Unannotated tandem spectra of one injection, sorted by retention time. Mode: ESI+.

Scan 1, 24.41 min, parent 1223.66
[1223.56]=54;[1195.54]=30;[1191.57]=100;[1163.63]=13;[1151.60]=8

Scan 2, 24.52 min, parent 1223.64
[1223.52]=58;[1195.56]=27;[1191.56]=100;[1179.57]=3;[1163.62]=11;[1151.60]=9

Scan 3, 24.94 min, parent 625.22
[625.17]=33;[607.17]=3;[581.21]=100;[579.18]=23;[551.21]=6;[538.22]=11;[537.23]=33

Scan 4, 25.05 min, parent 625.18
[625.17]=37;[581.22]=100;[579.18]=24;[551.19]=6;[538.26]=13;[537.30]=38

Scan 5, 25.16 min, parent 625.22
[625.17]=34;[607.10]=4;[581.26]=100;[579.24]=25;[551.15]=9;[538.21]=8;[537.26]=37

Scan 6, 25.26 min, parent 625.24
[625.20]=33;[607.17]=3;[581.23]=100;[579.20]=26;[551.26]=7;[538.21]=10;[537.29]=34

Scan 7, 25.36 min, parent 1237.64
[1237.57]=50;[1209.60]=26;[1205.57]=100;[1177.58]=9;[1151.58]=4

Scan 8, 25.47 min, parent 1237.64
[1237.52]=49;[1209.60]=33;[1205.58]=100;[1177.61]=12;[1173.70]=3;[1151.63]=9

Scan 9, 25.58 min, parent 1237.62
[1237.51]=49;[1209.55]=33;[1205.56]=100;[1193.64]=4;[1177.63]=10;[1173.51]=3;[1151.53]=9

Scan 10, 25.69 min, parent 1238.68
[1238.59]=66;[1210.60]=28;[1209.59]=7;[1206.59]=100;[1205.65]=31;[1178.60]=8;[1152.65]=6

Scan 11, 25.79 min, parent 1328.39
[1328.77]=27;[1296.67]=58;[1295.98]=100;[1214.97]=53;[1026.49]=82;[906.31]=25;[842.21]=46;[728.98]=71

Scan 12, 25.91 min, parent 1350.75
[1350.67]=26;[1323.76]=8;[1322.64]=20;[1319.69]=53;[1318.74]=100;[1290.67]=6;[1287.64]=3;[1286.68]=4

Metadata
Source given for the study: six distinct collections of cyanobacteria
MS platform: LCQ Classic
Preparation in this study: Cyanobacterial extracts fractionated into nine fractions by polarity; LC-MS/MS on an LCQ Classic.
Sample: fraction: I
Data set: Molecular networking as a dereplication strategy-Figure 3
Accession: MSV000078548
